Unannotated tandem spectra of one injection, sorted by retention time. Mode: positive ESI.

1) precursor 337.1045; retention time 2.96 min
#MZ	Abund
146.036	4
156.997	5
165.086	4
167.067	8
177.057	18
177.997	5
201.055	6
225.036	6
244.989	4
245.060	6
277.091	4
292.099	6
294.122	10
305.089	13
307.093	4
319.105	6
335.125	6
337.104	100

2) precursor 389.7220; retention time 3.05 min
#MZ	Abund
86.098	9
130.065	3
138.130	3
140.074	3
237.131	4
244.105	3
254.159	4
340.206	9
351.213	4
354.201	22
354.708	5
375.691	4
375.727	26
376.227	11
376.731	3
377.087	4
381.209	4
389.721	100

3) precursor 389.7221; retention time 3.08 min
#MZ	Abund
115.086	13
164.067	11
165.055	10
168.054	9
207.109	13
265.082	9
283.048	12
291.106	9
291.679	11
327.193	17
340.192	9
354.707	11
365.257	9
375.689	10
375.720	15
376.233	15
381.713	9
389.726	100

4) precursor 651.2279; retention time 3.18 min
#MZ	Abund
127.037	7
137.060	49
177.059	18
187.061	6
207.067	25
279.100	9
289.086	8
295.093	8
301.109	8
332.051	15
337.102	18
347.075	100
348.076	10
385.128	46
386.134	10
387.129	7
471.152	31
472.147	8

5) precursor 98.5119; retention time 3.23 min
#MZ	Abund
87.004	15
91.255	16
95.876	9
96.009	22
98.512	100

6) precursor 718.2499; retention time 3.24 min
#MZ	Abund
148.053	17
149.056	36
149.093	18
151.041	26
167.071	30
177.056	19
181.048	28
190.106	19
191.072	100
207.068	27
209.083	56
210.095	16
319.117	16
323.095	21
355.127	21
357.139	16
387.147	74
388.144	16

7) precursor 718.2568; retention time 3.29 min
#MZ	Abund
151.041	29
163.167	10
167.068	15
177.057	27
177.094	11
181.051	12
181.087	13
191.070	39
207.064	16
209.079	100
221.082	14
263.091	19
295.086	10
325.113	16
355.113	14
387.145	92
388.152	22
487.171	10

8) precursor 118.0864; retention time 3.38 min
#MZ	Abund
89.040	5
118.086	100

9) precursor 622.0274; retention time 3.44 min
#MZ	Abund
119.108	4
145.027	5
163.065	6
177.054	5
207.068	7
229.921	5
268.033	5
329.959	7
331.964	5
377.094	5
396.212	4
499.095	5
540.016	7
558.014	4
559.721	5
583.697	5
605.076	4
622.029	100

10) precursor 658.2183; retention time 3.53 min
#MZ	Abund
343.152	10
353.143	13
371.147	13
389.164	17
433.158	13
449.184	15
467.175	54
483.209	21
485.182	66
486.189	24
503.193	24
589.198	28
590.196	14
607.213	12
608.207	14
617.188	23
635.199	100
636.207	40

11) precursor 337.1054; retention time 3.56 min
#MZ	Abund
97.988	6
139.071	5
148.057	5
177.128	4
188.075	7
195.075	4
205.045	5
208.076	4
233.135	4
242.077	6
245.061	4
263.095	6
290.068	6
293.892	4
299.150	4
305.072	5
330.932	4
337.103	100

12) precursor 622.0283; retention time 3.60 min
#MZ	Abund
95.075	6
122.074	8
156.089	7
175.038	8
177.052	13
258.080	6
313.183	6
325.086	8
327.159	7
393.958	12
423.812	6
458.650	8
494.011	6
540.006	16
558.012	14
563.250	8
598.865	8
622.026	100

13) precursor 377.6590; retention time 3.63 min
#MZ	Abund
187.047	5
188.047	7
210.069	5
238.109	6
262.084	5
276.973	5
298.004	6
299.177	6
311.143	5
347.652	7
348.664	5
354.659	6
360.139	7
362.658	7
363.148	9
368.657	7
369.164	6
377.659	100

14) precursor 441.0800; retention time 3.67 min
#MZ	Abund
86.096	5
105.033	7
137.062	5
165.040	5
175.040	4
201.016	5
229.085	4
242.038	5
274.064	4
291.050	5
291.108	4
292.044	4
319.050	5
329.071	4
331.091	5
382.948	5
418.930	5
441.081	100

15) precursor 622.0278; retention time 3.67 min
#MZ	Abund
174.857	8
207.072	6
212.144	5
245.951	16
252.937	6
279.074	7
289.960	6
334.960	8
351.054	6
435.988	6
446.098	7
477.960	6
496.150	7
553.042	6
557.954	7
566.169	6
615.191	6
622.029	100

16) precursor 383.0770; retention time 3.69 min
#MZ	Abund
105.033	100
106.037	8
117.090	8
137.055	9
193.015	7
201.009	10
201.092	9
241.177	9
251.070	7
271.080	11
309.101	9
313.145	17
314.149	14
316.193	6
331.070	8
358.078	7
381.200	9
383.074	50

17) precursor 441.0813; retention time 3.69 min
#MZ	Abund
86.097	7
127.041	9
173.093	9
195.175	9
262.919	8
315.108	12
326.865	7
327.073	12
340.245	15
354.074	11
381.205	9
382.141	9
386.303	7
397.198	8
399.219	15
422.340	7
434.905	8
441.076	100

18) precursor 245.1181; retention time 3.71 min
#MZ	Abund
81.072	11
131.036	8
133.065	10
140.141	7
174.066	18
189.053	35
190.046	8
199.041	7
210.068	9
213.055	5
219.048	11
219.074	9
229.086	22
230.089	5
245.120	100

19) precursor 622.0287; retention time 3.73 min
#MZ	Abund
124.084	5
127.041	5
165.096	4
212.925	5
247.973	4
324.099	4
349.964	4
355.101	4
365.124	7
393.967	6
413.985	6
416.944	6
457.970	4
477.993	6
540.004	10
580.103	5
618.842	5
622.029	100

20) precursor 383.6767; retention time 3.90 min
#MZ	Abund
100.968	2
172.098	2
182.995	2
224.102	2
230.096	2
269.071	4
270.096	2
287.122	3
304.136	2
313.145	5
324.149	2
352.160	2
368.672	3
369.681	4
374.672	10
375.174	4
379.084	2
383.676	100

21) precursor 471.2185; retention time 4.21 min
#MZ	Abund
86.097	3
91.002	3
135.072	3
185.088	3
227.089	10
240.972	3
245.137	6
247.143	3
267.112	9
268.126	4
277.160	3
349.179	3
367.654	3
372.946	3
396.165	3
430.238	3
465.723	4
471.219	100

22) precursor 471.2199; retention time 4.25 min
#MZ	Abund
101.060	4
134.099	4
140.002	5
153.071	4
167.071	5
168.021	4
195.055	4
227.091	15
241.124	5
245.138	9
255.125	4
331.084	5
385.175	4
413.184	7
414.189	4
425.192	10
455.204	4
471.214	100

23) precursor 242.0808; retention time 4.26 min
#MZ	Abund
95.084	11
131.043	5
133.972	9
151.844	12
159.089	18
161.010	7
185.054	5
187.041	12
188.071	9
189.028	7
192.970	8
194.974	12
201.061	17
227.055	28
242.077	100

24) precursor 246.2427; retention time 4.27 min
#MZ	Abund
107.048	7
160.927	7
161.056	5
176.044	8
183.028	5
189.057	29
190.057	6
219.077	7
229.090	18
246.240	100

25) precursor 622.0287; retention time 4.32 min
#MZ	Abund
131.045	14
135.004	7
212.155	6
268.181	7
269.932	6
305.021	8
337.209	6
362.206	6
365.131	8
365.274	8
393.967	6
415.976	12
493.187	10
539.999	17
545.306	8
593.601	7
599.179	7
622.031	100

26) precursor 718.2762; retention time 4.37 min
#MZ	Abund
129.103	4
161.054	8
207.066	9
210.037	6
235.140	5
303.098	4
337.111	9
349.049	6
431.204	5
495.211	4
555.218	100
556.230	25
557.228	8
615.959	5
625.191	6
658.332	6
692.233	4
718.278	55

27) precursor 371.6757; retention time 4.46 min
#MZ	Abund
176.047	8
193.170	6
220.086	6
222.110	6
223.081	7
225.089	7
227.081	7
231.117	9
247.109	8
291.142	9
304.140	7
306.140	7
307.114	7
327.148	7
349.663	13
360.089	11
362.675	18
371.681	100

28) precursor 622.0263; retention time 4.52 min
#MZ	Abund
147.047	4
204.965	4
248.155	4
274.935	10
303.960	5
358.119	5
365.135	9
395.109	38
395.324	7
413.988	7
475.988	11
479.078	5
490.086	6
539.996	13
558.020	5
587.706	6
611.584	4
622.022	100

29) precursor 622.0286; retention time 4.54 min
#MZ	Abund
109.027	7
186.965	7
218.022	7
228.114	7
245.937	9
246.917	8
247.938	10
269.941	7
285.953	7
289.945	11
336.949	7
351.967	15
371.978	11
395.107	66
456.008	10
543.638	7
557.828	7
622.028	100

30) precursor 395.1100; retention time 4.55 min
#MZ	Abund
145.048	5
150.136	11
177.056	10
233.054	10
239.024	11
244.108	14
258.082	10
272.964	6
297.061	6
329.894	6
363.196	19
365.070	26
366.063	10
393.203	8
395.115	100

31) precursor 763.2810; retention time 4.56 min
#MZ	Abund
109.027	11
127.039	12
161.060	8
231.048	55
245.118	9
349.188	6
393.202	8
409.202	7
411.215	22
412.225	9
437.191	14
455.208	22
456.208	7
469.220	8
471.234	17
515.228	100
516.229	33
557.238	10

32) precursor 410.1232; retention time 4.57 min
#MZ	Abund
85.030	55
148.118	50
165.056	38
178.980	61
185.100	41
207.047	38
219.020	100
220.977	46
265.090	54
286.118	46
312.870	43
347.101	41
362.885	39
375.217	39
379.121	39
380.858	45
381.060	50
396.098	79

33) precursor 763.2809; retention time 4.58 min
#MZ	Abund
109.028	23
119.089	11
161.060	37
215.108	16
217.083	12
222.111	11
227.107	15
231.049	24
239.103	11
273.166	14
275.147	15
295.105	13
455.205	14
471.282	13
515.229	100
516.260	17
557.238	11
685.248	14

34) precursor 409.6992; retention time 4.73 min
#MZ	Abund
103.974	4
130.064	26
203.100	4
250.952	5
252.929	4
266.137	7
269.775	5
277.136	5
281.091	4
350.132	4
360.179	8
365.174	5
374.180	5
394.142	7
395.704	5
396.208	5
401.193	7
409.698	100

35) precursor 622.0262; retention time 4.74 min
#MZ	Abund
99.985	8
109.031	9
134.997	9
159.080	10
243.006	11
259.129	8
287.954	9
309.949	8
330.944	8
351.956	9
371.971	12
455.674	9
494.183	9
540.005	13
558.002	8
577.176	8
620.176	9
622.031	100

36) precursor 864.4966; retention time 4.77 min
#MZ	Abund
169.093	9
217.130	14
245.125	10
264.033	8
266.148	7
337.191	26
353.223	7
355.111	9
422.274	9
425.268	7
450.275	18
521.313	22
523.310	8
620.376	21
621.395	12
765.437	14
831.362	9
864.501	100

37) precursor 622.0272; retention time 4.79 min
#MZ	Abund
222.901	7
225.886	8
265.031	6
286.945	6
287.951	14
296.991	8
303.092	6
303.160	7
331.944	7
333.949	6
344.999	8
451.722	6
476.009	8
479.012	7
493.182	14
540.014	9
555.146	8
622.031	100

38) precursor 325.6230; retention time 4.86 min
#MZ	Abund
131.974	44
168.070	28
179.026	31
183.077	35
192.858	31
199.081	30
213.061	60
237.061	32
239.065	42
247.110	31
266.166	34
268.101	33
282.090	47
285.108	100
296.103	37
297.111	88
298.114	36
302.093	64

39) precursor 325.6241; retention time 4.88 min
#MZ	Abund
158.987	44
162.962	39
170.088	39
177.093	39
183.032	46
183.082	37
197.157	39
220.990	43
227.054	49
229.089	39
239.071	86
250.948	50
259.097	40
267.103	54
271.098	61
285.112	59
292.119	47
302.094	100

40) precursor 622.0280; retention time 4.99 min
#MZ	Abund
160.086	13
214.986	9
254.932	8
332.932	8
365.135	9
368.905	8
376.863	11
378.777	10
413.994	8
427.891	12
468.507	9
508.940	10
516.858	8
536.874	8
540.005	21
558.010	11
608.796	9
622.034	100

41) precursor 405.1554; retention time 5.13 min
#MZ	Abund
129.052	6
157.826	8
180.043	7
184.972	8
211.027	16
231.064	7
241.043	10
241.071	89
243.081	7
327.083	8
335.136	7
343.189	7
345.095	11
370.105	9
373.094	28
388.104	8
403.139	81
405.150	100

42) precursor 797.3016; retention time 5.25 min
#MZ	Abund
395.168	100
396.174	21
425.119	15
426.122	4

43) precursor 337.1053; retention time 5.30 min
#MZ	Abund
98.975	35
116.987	35
134.996	18
136.084	16
140.003	33
158.008	16
159.117	15
161.063	19
176.026	18
200.074	27
216.114	15
230.111	24
234.093	36
243.094	27
251.146	16
274.094	21
282.115	25
337.107	100

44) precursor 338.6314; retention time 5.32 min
#MZ	Abund
81.033	18
98.976	54
116.985	42
135.001	42
135.080	33
140.002	17
153.006	27
158.015	23
173.098	16
176.020	24
195.087	26
234.091	45
243.098	46
252.093	16
256.064	18
299.092	22
333.103	26
337.104	100

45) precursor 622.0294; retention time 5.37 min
#MZ	Abund
83.022	10
133.083	9
167.020	9
223.173	9
230.118	7
274.929	8
277.008	12
287.018	9
360.034	8
365.139	15
393.969	11
415.981	7
476.011	12
483.909	8
525.443	8
540.002	21
551.034	9
622.027	100

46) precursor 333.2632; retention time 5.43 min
#MZ	Abund
80.950	6
85.063	5
105.032	6
135.104	5
140.119	6
145.102	5
149.059	100
150.063	19
187.130	22
209.127	6
217.141	4
251.241	6
279.234	40
280.242	7
308.913	5
313.155	5
315.122	5
318.046	4

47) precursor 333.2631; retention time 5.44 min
#MZ	Abund
81.069	8
95.087	7
105.031	6
121.100	4
149.059	100
150.058	7
151.102	5
184.919	4
255.034	7
261.222	5
279.221	7
297.250	12
302.950	4
331.212	6

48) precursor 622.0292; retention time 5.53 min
#MZ	Abund
139.034	6
159.025	7
245.936	6
247.934	6
269.940	6
352.947	8
365.145	14
373.955	8
410.833	7
420.964	7
442.880	6
518.836	8
540.022	13
582.969	7
587.110	6
592.241	6
608.166	6
622.035	100

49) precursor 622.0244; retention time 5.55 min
#MZ	Abund
83.051	19
131.061	8
223.970	9
243.935	11
249.052	9
288.922	8
291.942	17
326.834	9
327.054	9
337.101	8
381.185	8
440.984	8
455.790	9
455.991	9
488.854	9
540.007	11
588.550	8
622.026	100

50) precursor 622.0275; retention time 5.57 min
#MZ	Abund
134.998	7
162.962	7
170.089	7
241.072	7
243.918	8
264.170	7
308.938	8
323.661	8
353.964	9
365.133	11
457.998	7
540.013	10
557.914	7
558.011	11
562.940	7
575.818	11
620.320	8
622.026	100

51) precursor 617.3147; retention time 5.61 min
#MZ	Abund
105.062	11
111.045	19
169.087	34
187.095	100
227.132	10
245.138	37
246.145	11
347.994	17
348.916	10
353.273	17
356.169	10
400.838	13
404.082	11
413.214	22
483.072	11
543.020	11
558.010	13
617.320	81

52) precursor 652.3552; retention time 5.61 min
#MZ	Abund
187.096	41
204.099	17
219.883	17
227.090	19
227.135	21
245.137	100
246.138	32
337.089	13
338.110	22
373.189	43
413.176	50
431.232	31
432.224	26
559.279	32
617.322	29
618.333	23
632.912	15
652.352	37

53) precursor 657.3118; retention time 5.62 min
#MZ	Abund
101.061	3
169.051	3
177.064	3
187.095	4
227.081	3
227.126	5
245.135	9
267.122	4
341.928	4
346.858	4
380.090	3
397.095	7
405.834	4
413.178	25
414.189	5
453.211	14
454.215	6
657.307	100

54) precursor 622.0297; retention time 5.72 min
#MZ	Abund
229.924	8
245.935	14
267.944	7
287.159	7
338.824	7
382.984	7
388.955	7
392.203	7
404.823	6
452.374	7
455.979	7
476.015	7
507.068	9
538.494	7
540.002	11
554.815	7
584.264	7
622.028	100

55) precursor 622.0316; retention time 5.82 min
#MZ	Abund
208.976	9
226.973	7
227.923	8
247.929	7
337.095	9
340.911	7
351.967	10
355.071	7
365.138	12
393.931	9
413.969	7
475.992	7
519.020	8
539.894	8
540.015	12
589.823	7
619.037	7
622.033	100

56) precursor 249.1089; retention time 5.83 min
#MZ	Abund
81.073	68
119.848	58
180.017	100
189.028	35
211.105	55
230.889	58

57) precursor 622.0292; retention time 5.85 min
#MZ	Abund
207.985	11
245.941	15
287.977	10
288.080	12
300.864	9
337.099	20
350.928	10
352.113	9
356.888	10
377.991	9
477.997	10
493.183	10
534.973	12
540.008	11
561.078	13
562.309	12
583.966	9
622.028	100

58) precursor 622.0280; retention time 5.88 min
#MZ	Abund
132.987	6
245.938	23
288.927	7
296.254	10
324.090	9
333.949	7
347.970	8
413.969	7
414.898	8
455.991	7
459.786	7
475.993	16
479.112	6
483.842	8
539.593	8
553.905	8
595.021	8
622.029	100

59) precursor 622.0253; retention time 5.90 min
#MZ	Abund
135.000	5
230.940	7
237.945	9
300.921	6
334.965	7
352.952	11
365.108	7
477.006	6
490.314	7
500.815	7
505.410	6
540.006	7
552.890	6
553.079	6
558.001	9
558.054	6
618.035	7
622.031	100

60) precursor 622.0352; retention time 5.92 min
#MZ	Abund
110.034	7
246.922	6
247.932	13
250.905	11
282.850	6
311.935	7
325.103	7
332.943	7
362.104	6
376.941	8
456.006	9
462.784	6
477.736	7
539.752	7
540.016	7
573.021	9
619.414	9
622.032	100

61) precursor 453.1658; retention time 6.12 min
#MZ	Abund
192.065	9
196.934	10
240.123	12
281.067	8
302.896	10
311.903	6
342.898	6
377.245	8
382.872	7
386.846	6
396.088	8
412.129	10
417.138	12
433.094	8
445.023	9
446.784	6
451.011	8
453.169	100

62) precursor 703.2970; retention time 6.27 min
#MZ	Abund
410.831	4
483.190	4
496.182	5
497.016	5
497.162	5
497.242	4
499.203	10
500.205	5
516.196	6
536.188	5
556.205	6
657.267	6
658.260	7
660.249	8
687.293	6
700.346	5
700.380	11
703.295	100

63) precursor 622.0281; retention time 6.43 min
#MZ	Abund
136.006	8
140.070	11
246.914	8
248.892	8
252.970	7
288.872	11
289.952	11
350.025	9
351.969	9
353.946	9
417.940	8
452.004	8
477.984	10
526.936	11
588.061	11
600.047	8
602.889	8
622.030	100

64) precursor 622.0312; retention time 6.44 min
#MZ	Abund
117.998	7
227.988	8
236.966	8
245.925	11
246.920	12
297.034	8
300.926	8
325.166	13
327.174	11
343.307	7
426.117	7
477.984	9
485.795	8
488.872	8
503.072	8
508.555	8
539.994	7
622.035	100

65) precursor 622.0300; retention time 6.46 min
#MZ	Abund
165.058	8
212.919	9
212.973	7
227.920	7
243.943	16
247.933	8
269.936	20
351.957	8
446.097	7
455.988	8
475.134	7
476.009	13
540.003	11
557.069	7
564.929	9
569.025	7
594.775	8
622.028	100

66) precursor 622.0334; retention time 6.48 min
#MZ	Abund
204.915	7
211.927	7
217.118	8
222.909	6
245.938	6
283.054	10
290.931	6
333.942	6
353.075	6
374.049	14
385.934	7
402.932	8
416.867	8
418.875	7
450.886	6
455.966	10
560.799	8
622.029	100

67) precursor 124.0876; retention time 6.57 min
#MZ	Abund
114.020	18
124.088	100

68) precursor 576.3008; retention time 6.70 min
#MZ	Abund
136.926	10
169.083	21
186.911	11
187.097	100
227.128	18
228.128	13
261.081	9
373.191	40
374.178	14
413.232	12
422.896	8
494.996	8
502.229	8
559.271	73
560.279	27
561.295	10
563.289	9
576.301	79

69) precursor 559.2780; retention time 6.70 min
#MZ	Abund
111.039	15
112.045	10
129.058	10
141.094	18
187.101	23
188.092	18
227.129	17
285.083	8
293.019	8
297.126	8
332.227	10
344.102	9
373.184	33
487.227	10
500.810	10
501.222	12
557.658	11
559.276	100

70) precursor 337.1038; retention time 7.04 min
#MZ	Abund
86.101	3
135.008	3
195.115	2
265.939	3
268.990	2
278.247	3
281.046	4
284.193	5
286.246	2
287.171	3
302.104	4
314.027	5
317.175	3
319.303	3
333.394	2
333.721	3
334.852	3
337.104	100

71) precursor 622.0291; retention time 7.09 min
#MZ	Abund
204.940	8
286.931	5
331.951	5
332.999	5
338.102	12
346.904	7
350.892	5
352.939	5
356.959	5
365.137	16
405.012	5
406.117	8
412.990	6
543.474	6
558.888	7
566.715	5
580.884	7
622.023	100

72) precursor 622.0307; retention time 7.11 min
#MZ	Abund
101.060	9
243.916	8
245.942	14
247.937	11
252.929	10
268.932	13
271.953	7
283.018	7
309.949	8
339.219	7
350.900	8
351.976	8
389.185	10
442.114	12
443.003	9
496.003	8
508.183	8
622.028	100

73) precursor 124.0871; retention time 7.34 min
#MZ	Abund
123.060	12
123.093	5
124.042	7
124.086	100

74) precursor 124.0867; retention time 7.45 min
#MZ	Abund
90.944	5
124.088	100

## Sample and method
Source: Citrus sinensis
Acquired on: maXis 4G
Preparation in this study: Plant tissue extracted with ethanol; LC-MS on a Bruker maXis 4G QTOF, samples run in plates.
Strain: Hamlin
Hlb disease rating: 3
Genotype: rootstock: Swingle
Health: Sick
Material: Budwood
Dataset: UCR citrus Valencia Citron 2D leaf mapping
